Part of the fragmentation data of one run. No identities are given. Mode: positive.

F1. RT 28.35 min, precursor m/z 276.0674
185.107 100 / 170.083 33 / 169.076 14 / 159.091 12 / 158.096 8 / 157.076 8 / 144.081 5

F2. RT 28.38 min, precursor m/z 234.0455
234.045 42 / 186.078 5 / 185.071 8 / 172.075 4 / 171.088 6 / 170.084 100 / 169.076 79 / 158.084 6

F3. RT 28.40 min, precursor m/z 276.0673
185.107 100 / 170.083 32 / 169.076 13 / 159.091 12 / 158.096 7 / 157.076 8 / 144.081 5

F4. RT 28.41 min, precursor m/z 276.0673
185.107 100 / 170.083 31 / 169.076 13 / 159.091 11 / 158.096 7 / 157.076 8 / 144.081 5

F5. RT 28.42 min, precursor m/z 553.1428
236.074 7 / 186.110 6 / 185.107 100 / 171.104 5 / 170.096 10 / 170.083 15 / 169.076 8 / 159.091 6 / 83.061 4

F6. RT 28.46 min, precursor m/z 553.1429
236.074 7 / 186.111 6 / 185.107 100 / 174.092 5 / 171.104 9 / 170.096 12 / 170.083 17 / 169.075 7 / 159.091 6 / 158.096 4 / 157.076 5

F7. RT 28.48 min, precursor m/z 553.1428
236.074 13 / 234.058 6 / 218.063 5 / 186.110 7 / 185.107 100 / 174.091 9 / 171.104 11 / 170.096 19 / 170.083 13 / 169.076 6 / 159.092 6 / 157.076 5 / 83.061 6

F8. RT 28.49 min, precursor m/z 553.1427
236.074 13 / 234.058 5 / 218.063 4 / 186.110 5 / 186.091 5 / 185.107 100 / 174.091 8 / 171.104 13 / 170.096 19 / 170.083 16 / 169.076 6 / 159.092 7 / 157.076 4 / 83.061 8

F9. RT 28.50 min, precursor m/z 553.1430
274.090 5 / 236.074 13 / 234.062 6 / 218.063 5 / 186.110 4 / 186.091 7 / 185.107 100 / 174.091 8 / 171.104 13 / 170.097 18 / 170.083 17 / 169.076 6 / 159.091 5 / 157.076 5 / 83.061 8

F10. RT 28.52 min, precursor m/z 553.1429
274.089 9 / 237.138 4 / 236.074 19 / 235.066 4 / 234.060 11 / 224.144 6 / 218.063 6 / 186.111 5 / 186.091 11 / 185.107 100 / 174.091 14 / 171.104 23 / 170.096 32 / 170.083 17 / 169.076 7 / 159.091 8 / 158.096 4 / 83.061 10

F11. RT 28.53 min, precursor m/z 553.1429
274.089 9 / 236.074 19 / 234.060 10 / 218.064 6 / 202.086 4 / 186.111 6 / 186.091 11 / 185.107 100 / 174.091 12 / 171.104 22 / 170.096 29 / 170.083 15 / 169.076 6 / 159.092 6 / 158.096 5 / 83.061 8

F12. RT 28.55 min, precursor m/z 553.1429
318.128 9 / 288.105 4 / 277.075 7 / 274.089 15 / 242.099 4 / 236.074 26 / 235.066 7 / 234.059 14 / 224.143 4 / 218.063 7 / 186.110 6 / 186.091 10 / 185.107 100 / 174.091 8 / 171.104 20 / 170.096 29 / 170.083 12 / 159.092 5 / 83.061 8

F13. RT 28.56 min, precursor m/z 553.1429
318.127 7 / 288.105 5 / 277.075 8 / 274.089 14 / 236.074 25 / 235.066 7 / 234.060 13 / 218.063 8 / 186.110 6 / 186.091 11 / 185.107 100 / 174.091 12 / 171.104 19 / 170.096 28 / 170.083 12 / 169.076 4 / 159.091 4 / 83.061 8

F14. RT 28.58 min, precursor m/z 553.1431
318.127 9 / 288.104 4 / 277.075 8 / 274.089 23 / 236.074 24 / 235.066 6 / 234.060 17 / 224.144 4 / 218.063 8 / 186.110 6 / 186.091 13 / 185.107 100 / 174.091 16 / 171.104 23 / 170.096 37 / 170.083 13 / 169.076 5 / 83.061 7

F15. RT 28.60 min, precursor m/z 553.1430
318.127 14 / 301.100 5 / 288.105 10 / 277.075 7 / 274.089 42 / 270.094 6 / 242.099 5 / 237.138 6 / 236.074 46 / 235.066 17 / 234.059 35 / 224.144 7 / 218.063 14 / 202.086 6 / 198.128 4 / 186.110 6 / 186.091 24 / 185.107 100 / 174.091 30 / 172.111 6 / 171.104 40 / 170.096 72 / 170.084 11 / 169.076 6 / 159.091 5 / 83.061 12

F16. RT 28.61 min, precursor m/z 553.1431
318.127 12 / 288.105 10 / 277.074 7 / 274.089 34 / 270.095 4 / 237.138 4 / 236.074 31 / 235.066 11 / 234.059 25 / 224.143 4 / 218.064 8 / 202.086 5 / 186.111 5 / 186.091 22 / 185.107 100 / 174.091 18 / 172.111 5 / 171.104 34 / 170.096 52 / 170.083 11 / 169.076 5 / 83.061 6

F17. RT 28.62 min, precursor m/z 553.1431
319.132 4 / 318.127 25 / 301.100 6 / 288.106 16 / 277.075 7 / 275.092 5 / 274.089 67 / 270.094 10 / 242.100 6 / 237.138 6 / 236.074 61 / 235.066 27 / 234.059 48 / 224.143 14 / 218.063 16 / 210.128 4 / 202.087 7 / 202.068 7 / 198.127 6 / 186.092 42 / 185.107 85 / 174.091 40 / 174.013 4 / 172.111 8 / 171.104 64 / 170.096 100 / 146.096 5 / 83.061 14

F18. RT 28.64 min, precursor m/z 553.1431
318.127 18 / 301.100 4 / 288.106 12 / 277.074 7 / 274.089 52 / 270.095 8 / 242.099 6 / 237.139 8 / 236.074 47 / 235.066 19 / 234.059 41 / 224.142 7 / 218.063 16 / 202.086 7 / 202.068 5 / 198.127 5 / 186.110 6 / 186.092 30 / 185.107 100 / 174.091 29 / 172.111 7 / 171.104 54 / 170.096 87 / 170.083 13 / 169.076 5 / 159.091 5 / 146.096 4 / 83.061 11

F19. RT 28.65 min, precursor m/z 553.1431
319.132 6 / 318.126 23 / 288.105 15 / 277.075 7 / 275.092 6 / 274.089 73 / 270.095 10 / 242.100 5 / 237.138 6 / 236.074 57 / 235.066 30 / 234.059 52 / 224.143 11 / 218.063 20 / 202.086 11 / 202.069 4 / 198.128 5 / 186.110 6 / 186.092 44 / 185.107 79 / 174.091 41 / 172.110 7 / 171.104 72 / 170.096 100 / 146.096 6 / 83.061 11

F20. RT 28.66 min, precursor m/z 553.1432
318.126 22 / 301.100 5 / 288.105 17 / 277.074 5 / 274.089 68 / 270.094 9 / 246.058 5 / 242.099 5 / 237.139 8 / 236.074 49 / 235.066 25 / 234.059 52 / 224.143 13 / 218.063 19 / 202.086 9 / 202.068 5 / 186.110 6 / 186.091 50 / 185.107 97 / 184.112 4 / 174.091 38 / 172.112 8 / 171.104 65 / 170.096 100 / 169.076 5 / 159.091 5 / 146.097 6 / 83.061 12

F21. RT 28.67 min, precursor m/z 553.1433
318.127 19 / 301.101 5 / 288.105 16 / 275.093 5 / 274.089 69 / 270.094 11 / 246.059 4 / 242.100 6 / 237.138 10 / 236.074 51 / 235.066 26 / 234.058 51 / 224.144 10 / 218.063 17 / 210.128 4 / 202.086 7 / 202.068 6 / 198.128 5 / 186.091 39 / 185.107 48 / 174.091 36 / 172.111 8 / 171.104 61 / 170.096 100 / 146.096 5 / 83.061 10

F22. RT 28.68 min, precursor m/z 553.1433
319.131 5 / 318.126 25 / 301.100 5 / 288.105 18 / 277.074 4 / 275.093 6 / 274.089 73 / 270.094 10 / 242.099 5 / 237.139 7 / 236.074 55 / 235.066 30 / 234.058 59 / 224.143 10 / 218.063 18 / 210.127 4 / 202.086 8 / 202.068 5 / 198.127 5 / 186.091 44 / 185.107 65 / 184.112 5 / 174.091 43 / 172.111 7 / 171.104 64 / 170.096 100 / 146.096 5 / 83.061 10

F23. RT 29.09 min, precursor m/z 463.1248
261.057 7 / 245.061 5 / 233.038 7 / 229.120 10 / 229.085 30 / 204.081 9 / 203.076 100 / 202.068 20 / 201.062 9 / 200.081 10 / 200.053 17 / 197.095 54 / 188.053 9 / 173.071 7 / 169.088 8 / 169.076 7 / 168.081 17 / 168.068 4

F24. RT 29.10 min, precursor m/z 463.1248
261.056 8 / 245.061 6 / 233.037 6 / 229.120 11 / 229.085 30 / 204.082 9 / 203.076 100 / 202.068 21 / 201.061 9 / 200.082 12 / 200.053 18 / 197.095 53 / 188.053 8 / 173.071 7 / 169.089 9 / 169.076 7 / 168.081 17 / 168.068 5

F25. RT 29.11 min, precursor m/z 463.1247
261.057 6 / 233.037 6 / 229.120 7 / 229.085 30 / 204.082 10 / 203.076 100 / 202.068 19 / 201.061 10 / 200.082 9 / 200.053 17 / 197.095 45 / 188.052 8 / 173.071 7 / 169.089 8 / 169.076 6 / 168.081 14

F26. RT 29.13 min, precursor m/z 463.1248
261.056 6 / 233.038 6 / 229.120 8 / 229.084 28 / 204.081 10 / 203.076 100 / 202.068 19 / 201.061 12 / 200.081 8 / 200.053 14 / 197.095 48 / 188.053 9 / 173.071 6 / 169.089 7 / 169.076 6 / 168.081 16 / 168.068 4

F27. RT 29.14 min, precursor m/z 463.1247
261.056 8 / 233.037 6 / 229.120 8 / 229.085 29 / 204.082 9 / 203.076 100 / 202.069 20 / 201.061 9 / 200.082 9 / 200.053 16 / 197.095 53 / 188.053 9 / 173.071 7 / 169.088 7 / 169.076 7 / 168.081 16

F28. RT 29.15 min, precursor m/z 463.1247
261.057 7 / 245.062 5 / 233.038 6 / 229.120 8 / 229.085 30 / 204.081 8 / 203.076 100 / 202.068 17 / 201.061 10 / 200.082 9 / 200.053 15 / 197.095 47 / 188.053 8 / 173.071 8 / 169.089 7 / 169.076 6 / 168.081 17 / 168.068 4

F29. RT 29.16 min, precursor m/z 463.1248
261.056 6 / 245.061 4 / 233.036 5 / 229.120 9 / 229.085 28 / 204.083 11 / 203.076 100 / 202.069 20 / 201.061 10 / 200.082 7 / 200.053 15 / 197.095 46 / 188.053 6 / 173.071 7 / 169.088 7 / 169.076 6 / 168.081 16

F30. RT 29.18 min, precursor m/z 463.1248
261.056 6 / 233.038 6 / 229.120 8 / 229.085 28 / 204.082 9 / 203.076 100 / 202.068 20 / 201.061 10 / 200.082 10 / 200.053 18 / 197.095 46 / 188.053 8 / 173.071 6 / 169.089 7 / 169.076 7 / 168.081 17 / 168.068 5

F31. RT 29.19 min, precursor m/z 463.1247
261.056 6 / 233.037 5 / 229.120 8 / 229.085 29 / 204.082 8 / 203.076 100 / 202.068 21 / 201.061 8 / 200.082 9 / 200.053 16 / 197.095 47 / 188.053 8 / 173.071 7 / 169.088 6 / 169.076 7 / 168.081 17

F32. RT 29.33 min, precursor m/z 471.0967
236.074 49 / 234.058 7 / 219.070 10 / 218.063 35 / 210.127 6 / 174.091 6 / 174.013 18 / 171.104 7 / 170.096 17 / 167.994 100

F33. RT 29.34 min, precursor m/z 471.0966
236.074 46 / 234.058 7 / 219.070 9 / 218.063 33 / 210.128 5 / 174.091 8 / 174.013 16 / 171.104 6 / 170.096 18 / 167.994 100

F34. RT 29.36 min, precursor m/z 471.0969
236.074 44 / 234.058 6 / 219.071 6 / 218.063 33 / 210.129 4 / 174.091 7 / 174.013 17 / 171.104 7 / 170.096 16 / 168.996 4 / 167.994 100

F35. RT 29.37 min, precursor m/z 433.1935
433.195 5 / 236.074 45 / 221.050 4 / 200.139 5 / 199.135 100 / 198.128 91 / 184.112 43 / 183.104 5

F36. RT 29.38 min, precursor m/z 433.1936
433.194 4 / 236.074 47 / 221.051 4 / 200.139 6 / 199.135 100 / 198.128 97 / 184.112 42 / 183.104 6

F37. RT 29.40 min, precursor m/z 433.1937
433.194 5 / 236.074 42 / 200.139 7 / 199.135 100 / 198.128 98 / 184.112 42 / 183.104 4

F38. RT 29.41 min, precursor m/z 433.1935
433.196 5 / 236.074 42 / 221.050 4 / 200.139 8 / 199.135 100 / 198.128 98 / 184.112 43 / 183.104 6

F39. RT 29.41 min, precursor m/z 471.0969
304.111 4 / 236.074 49 / 234.057 6 / 219.070 9 / 218.063 37 / 210.128 6 / 174.091 7 / 174.013 18 / 171.105 5 / 170.096 17 / 167.994 100

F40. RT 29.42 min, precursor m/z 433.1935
433.195 5 / 236.074 43 / 200.139 6 / 199.135 100 / 198.128 93 / 184.112 41 / 183.104 5

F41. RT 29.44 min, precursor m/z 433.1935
433.195 4 / 236.074 41 / 200.139 6 / 199.135 100 / 198.128 96 / 184.112 42 / 183.104 6

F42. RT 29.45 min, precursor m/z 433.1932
433.194 5 / 236.074 44 / 221.050 4 / 200.139 4 / 199.135 100 / 198.128 96 / 184.112 48 / 183.104 6

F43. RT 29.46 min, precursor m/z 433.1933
433.194 5 / 236.074 42 / 221.050 5 / 200.139 6 / 199.135 100 / 198.128 84 / 184.112 43 / 183.104 5

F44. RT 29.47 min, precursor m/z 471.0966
236.074 49 / 234.058 6 / 221.051 4 / 219.071 8 / 218.063 40 / 174.091 8 / 174.013 17 / 171.103 5 / 170.096 17 / 167.994 100

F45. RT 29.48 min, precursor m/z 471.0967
236.074 46 / 234.058 8 / 219.071 7 / 218.063 34 / 210.127 5 / 174.091 7 / 174.013 16 / 171.104 6 / 170.096 16 / 167.994 100

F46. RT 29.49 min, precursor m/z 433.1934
433.196 4 / 236.074 41 / 200.139 6 / 199.135 100 / 198.128 92 / 184.112 42 / 183.104 4

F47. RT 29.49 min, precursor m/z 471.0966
236.074 49 / 234.058 7 / 221.051 4 / 219.071 7 / 218.063 37 / 210.127 4 / 174.091 6 / 174.013 18 / 171.104 6 / 170.096 18 / 167.994 100

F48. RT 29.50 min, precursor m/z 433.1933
236.074 46 / 200.139 8 / 199.135 100 / 198.128 100 / 184.112 47 / 183.104 6

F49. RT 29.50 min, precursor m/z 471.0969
236.074 49 / 234.058 8 / 219.071 7 / 218.063 32 / 210.128 6 / 174.091 6 / 174.013 18 / 171.105 5 / 170.096 17 / 167.994 100

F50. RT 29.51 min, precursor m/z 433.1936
433.194 5 / 236.074 46 / 200.139 7 / 199.135 100 / 198.128 99 / 184.112 50 / 183.104 6

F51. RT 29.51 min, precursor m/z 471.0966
236.074 50 / 234.058 8 / 219.070 8 / 218.063 33 / 210.128 5 / 174.091 8 / 174.013 17 / 171.104 7 / 170.096 17 / 167.994 100

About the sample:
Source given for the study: environmental samples
Run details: method: carbonyl derivatization
Project: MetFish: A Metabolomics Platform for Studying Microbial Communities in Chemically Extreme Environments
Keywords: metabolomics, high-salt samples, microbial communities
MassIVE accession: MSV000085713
